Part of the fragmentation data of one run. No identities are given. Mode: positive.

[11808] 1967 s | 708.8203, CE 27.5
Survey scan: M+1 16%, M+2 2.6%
90.977	72
97.008	118
226.952	71
232.897	89
232.908	368
242.926	64
300.896	999
368.884	370
436.870	61
449.263	50

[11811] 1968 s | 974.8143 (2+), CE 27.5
158.964	126
226.952	999
294.939	124
362.927	654
430.915	558
498.902	114
566.890	62
634.876	38
702.865	49
770.852	20

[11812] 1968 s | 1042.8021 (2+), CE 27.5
158.964	137
226.952	999
294.939	123
362.927	906
430.915	872
498.902	189
566.889	127
634.876	53
702.864	67
770.852	28

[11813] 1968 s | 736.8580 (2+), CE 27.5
158.964	319
226.952	999
228.905	41
231.308	23
294.939	49
362.927	344
430.914	295
431.918	25
498.902	87
566.888	35

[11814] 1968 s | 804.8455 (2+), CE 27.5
158.964	360
226.952	999
228.849	42
294.940	82
362.927	460
430.914	437
430.941	31
498.902	126
566.891	51
634.877	56

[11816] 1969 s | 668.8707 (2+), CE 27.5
97.006	67
97.009	61
158.964	309
226.952	999
362.927	259
430.914	122
509.085	40
1086.097	42
1175.697	37
1247.283	38

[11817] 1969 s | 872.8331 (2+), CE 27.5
158.964	315
226.952	999
294.939	79
362.926	480
430.915	608
431.919	61
498.902	156
566.890	113
634.879	77
702.866	72

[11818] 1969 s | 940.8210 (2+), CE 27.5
158.964	310
226.952	999
362.927	346
430.914	464
498.903	149
566.888	176
634.877	68
702.866	136
770.853	89
1357.417	45

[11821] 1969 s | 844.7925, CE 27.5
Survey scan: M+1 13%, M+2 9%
90.977	221
97.007	208
158.965	267
226.952	300
232.909	234
242.926	100
300.896	761
368.883	999
436.871	594
504.859	161

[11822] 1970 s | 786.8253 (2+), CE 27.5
158.965	56
174.938	102
226.952	404
228.884	54
242.926	999
310.913	63
362.927	117
378.900	173
430.915	34
446.890	42

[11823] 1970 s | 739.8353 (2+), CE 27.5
134.399	113
158.964	687
226.952	999
368.883	290
436.845	116
436.869	548
504.857	546
572.845	536
640.833	230
1061.506	125

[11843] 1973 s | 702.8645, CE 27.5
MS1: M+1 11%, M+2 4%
90.977	129
97.007	25
158.964	204
226.952	999
362.926	45

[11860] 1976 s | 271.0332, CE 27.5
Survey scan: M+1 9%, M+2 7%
50.967	131
97.006	471
97.009	458
128.895	131
135.003	999
159.021	219
183.001	131
214.799	150

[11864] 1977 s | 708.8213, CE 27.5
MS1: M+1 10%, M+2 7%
90.977	76
97.006	107
97.009	68
158.964	52
226.952	66
232.908	504
300.896	999
368.884	391
436.871	92
514.312	55

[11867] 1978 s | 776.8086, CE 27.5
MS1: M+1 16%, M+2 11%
90.977	196
97.007	226
158.964	74
226.952	74
232.908	251
248.198	55
300.895	999
368.883	479
372.696	63
436.871	311

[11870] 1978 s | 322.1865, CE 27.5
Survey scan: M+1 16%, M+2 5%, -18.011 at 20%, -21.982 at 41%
85.995	285
97.007	999
127.863	302
157.050	346
179.979	360
180.895	475
187.097	375

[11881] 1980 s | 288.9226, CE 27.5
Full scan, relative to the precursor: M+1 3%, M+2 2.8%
87.876	22
90.885	22
90.977	999
97.008	56
106.951	25
141.141	28
154.087	24
162.206	24
164.921	24
220.935	202

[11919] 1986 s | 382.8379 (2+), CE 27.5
65.904	83
65.905	490
97.008	142
120.252	41
142.939	73
164.921	999
262.888	49
284.870	255
298.448	42
357.938	43

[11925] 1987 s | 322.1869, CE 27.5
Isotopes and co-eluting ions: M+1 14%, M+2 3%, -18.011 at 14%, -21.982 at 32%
70.908	290
86.025	332
97.006	663
164.921	467
180.895	999
187.097	545
200.056	445
214.071	394
221.856	443
237.914	357

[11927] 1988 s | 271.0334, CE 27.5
50.042	258
72.898	258
97.007	999
117.957	266
134.842	369
135.003	886
153.823	293
159.021	326
195.157	237
264.066	237

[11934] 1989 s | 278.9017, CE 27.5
57.071	125
80.949	217
87.045	35
97.008	146
149.024	709
158.913	59
164.921	999
191.071	85
209.081	136
219.057	56

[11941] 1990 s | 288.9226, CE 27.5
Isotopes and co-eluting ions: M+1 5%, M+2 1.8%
65.994	162
90.977	999
97.006	47
154.086	23
220.935	206

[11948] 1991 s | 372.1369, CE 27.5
90.977	999
97.008	975
98.985	764
111.852	291
142.163	354
164.921	472
174.993	705
235.909	334
327.077	377

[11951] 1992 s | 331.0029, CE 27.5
80.949	186
97.006	132
97.009	111
98.985	999
108.891	68
159.042	261
164.921	75
174.992	77
176.990	151
302.868	347

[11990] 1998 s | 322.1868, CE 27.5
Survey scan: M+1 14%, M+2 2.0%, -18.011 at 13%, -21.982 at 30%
97.007	999
115.075	253
157.050	293
164.921	287
180.895	787
187.097	597
213.829	277
235.737	292
264.935	277
311.988	327

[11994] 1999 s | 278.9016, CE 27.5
57.071	143
80.949	336
90.977	50
97.006	63
101.060	50
149.024	696
158.913	63
164.921	999
191.071	103
209.081	97

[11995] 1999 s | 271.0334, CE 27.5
65.924	343
97.006	999
97.009	586
135.003	758
164.921	470
177.135	411
200.121	472
228.924	846

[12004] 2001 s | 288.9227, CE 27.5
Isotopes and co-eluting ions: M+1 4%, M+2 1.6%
65.993	54
65.995	83
90.977	999
97.008	36
220.935	216

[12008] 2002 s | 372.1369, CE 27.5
90.977	651
97.007	781
98.985	842
125.019	333
146.070	377
148.895	321
163.906	304
164.921	352
174.992	999
276.173	322

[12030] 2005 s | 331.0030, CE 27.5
80.949	180
97.006	273
97.009	131
98.985	999
144.833	75
159.042	264
164.921	72
176.989	122
277.176	71
302.868	304

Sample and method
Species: Homo sapiens
MS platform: Thermo Q Exactive Orbitrap
Time: day 0
Extract: ACN phase
Method: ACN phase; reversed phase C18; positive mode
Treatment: adipogenic differentiation cocktail
Material: Adipocyte spheroids
Strain: TERT-hWA
Project: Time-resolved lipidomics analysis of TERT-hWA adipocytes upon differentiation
